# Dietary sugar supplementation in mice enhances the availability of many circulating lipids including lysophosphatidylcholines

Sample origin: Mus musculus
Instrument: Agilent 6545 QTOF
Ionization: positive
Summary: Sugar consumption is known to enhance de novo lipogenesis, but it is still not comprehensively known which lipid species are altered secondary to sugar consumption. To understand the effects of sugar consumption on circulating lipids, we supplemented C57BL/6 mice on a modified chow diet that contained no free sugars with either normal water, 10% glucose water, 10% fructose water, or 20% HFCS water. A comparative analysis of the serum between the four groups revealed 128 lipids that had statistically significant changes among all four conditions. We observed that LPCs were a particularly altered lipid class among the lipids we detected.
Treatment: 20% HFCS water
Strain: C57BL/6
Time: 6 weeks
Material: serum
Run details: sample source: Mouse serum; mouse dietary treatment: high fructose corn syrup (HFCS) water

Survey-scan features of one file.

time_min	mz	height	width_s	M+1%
9.40	924.8	4.1e2	42	-
9.45	430.4	1.4e3	6	41
9.45	792.8	7.5e2	5	-
9.45	475.4	3.7e2	5	-
9.46	226.2	8.1e2	6	-
9.46	266.2	6.1e2	7	-
9.46	209.2	4.2e2	6	-
9.47	430.4	1.8e3	7	29
9.47	487.4	1.7e3	6	39
9.47	424.3	1.2e3	6	-
9.47	198.2	8.8e2	8	-
9.47	163.1	5.2e2	7	-
9.47	227.2	4.6e2	5	-
9.48	228.2	2.7e3	7	23
9.48	877.7	1.1e3	7	29
9.48	221.2	1.0e3	6	-
9.48	211.2	8.7e2	5	-
9.48	175.1	8.7e2	6	-
9.48	181.2	7.7e2	6	-
9.48	244.2	7.6e2	8	-
9.48	616.5	3.6e2	7	-
9.49	193.2	9.5e2	7	-
9.49	250.2	1.1e3	7	-
9.49	447.9	4.9e2	5	-
9.50	876.7	2.1e3	7	-
9.50	447.4	1.2e3	5	-
9.50	362.3	4.3e2	5	-
9.51	540.3	1.1e3	7	34
9.51	453.2	8.8e2	5	-
9.52	554.3	6.5e2	6	-
9.52	748.8	5.9e2	7	-
9.52	425.3	3.9e2	5	-
9.53	334.3	1.4e3	7	28
9.54	423.3	4.0e2	7	-
9.59	214.9	3.9e2	17	-
9.59	724.4	9.9e2	5	40
9.59	792.8	8.2e2	6	-
9.59	738.5	5.6e2	5	-
9.60	836.7	4.6e2	62	-
9.62	832.6	2.7e3	6	49
9.63	892.5	3.5e2	3	-
9.64	262.3	2.0e3	6	26
9.65	502.5	9.6e2	9	41
9.65	748.8	6.8e2	6	-
9.65	716.4	4.1e2	12	-
9.65	760.5	3.5e2	16	-
9.66	681.5	3.8e2	2	-
9.67	792.8	7.1e2	18	-
9.68	788.6	1.2e3	2	-
9.71	412.9	3.9e2	4	-
9.72	789.6	1.1e3	6	-
9.72	334.3	9.1e2	8	-
9.72	748.8	5.3e2	8	-
9.72	423.3	4.5e2	9	-
9.73	448.4	6.5e2	5	-
9.73	804.5	4.9e2	117	-
9.73	453.3	4.3e2	4	-
9.74	788.6	2.6e3	5	-
9.75	554.3	4.4e2	6	-
9.76	540.3	8.2e2	6	-
9.77	453.2	4.8e2	7	-
9.78	637.3	5.6e2	6	-
9.78	659.5	3.6e2	6	-
9.82	724.4	2.0e3	6	38
9.82	654.3	1.8e3	6	39
9.83	744.6	1.8e3	2	-
9.83	738.4	1.3e3	6	50
9.83	659.3	7.6e2	6	-
9.83	703.5	3.6e2	5	-
9.86	744.6	2.4e3	5	-
9.88	740.4	4.9e2	5	-
9.88	745.6	9.8e2	6	-
9.88	857.6	4.4e2	5	-
9.89	748.8	5.5e2	5	-
9.89	858.7	4.2e2	31	-
9.90	858.1	5.7e2	7	-
9.92	578.1	4.3e2	5	-
9.93	748.8	5.7e2	6	-
9.94	700.5	7.2e2	2	-
9.95	836.8	4.4e2	15	-
9.95	257.3	4.1e2	7	-
9.95	660.5	3.9e2	24	-
9.96	792.8	5.9e2	3	-
9.96	572.4	4.4e2	19	-
9.97	836.1	8.7e2	7	-
9.97	835.6	9.0e2	6	-
9.97	563.1	4.5e2	4	-
9.98	298.3	3.9e2	2	-
10.00	700.6	2.2e3	5	44
10.01	716.4	3.5e2	8	-
10.03	814.1	1.2e3	6	-
10.03	748.8	5.7e2	5	-
10.04	548.4	7.7e2	6	-
10.05	813.6	1.3e3	6	-
10.05	616.0	3.7e2	11	-
10.06	892.5	3.5e2	12	-
10.07	548.7	5.8e2	6	-
10.07	682.8	3.5e2	6	-
10.07	571.4	3.5e2	9	-
10.08	456.8	3.7e2	5	-
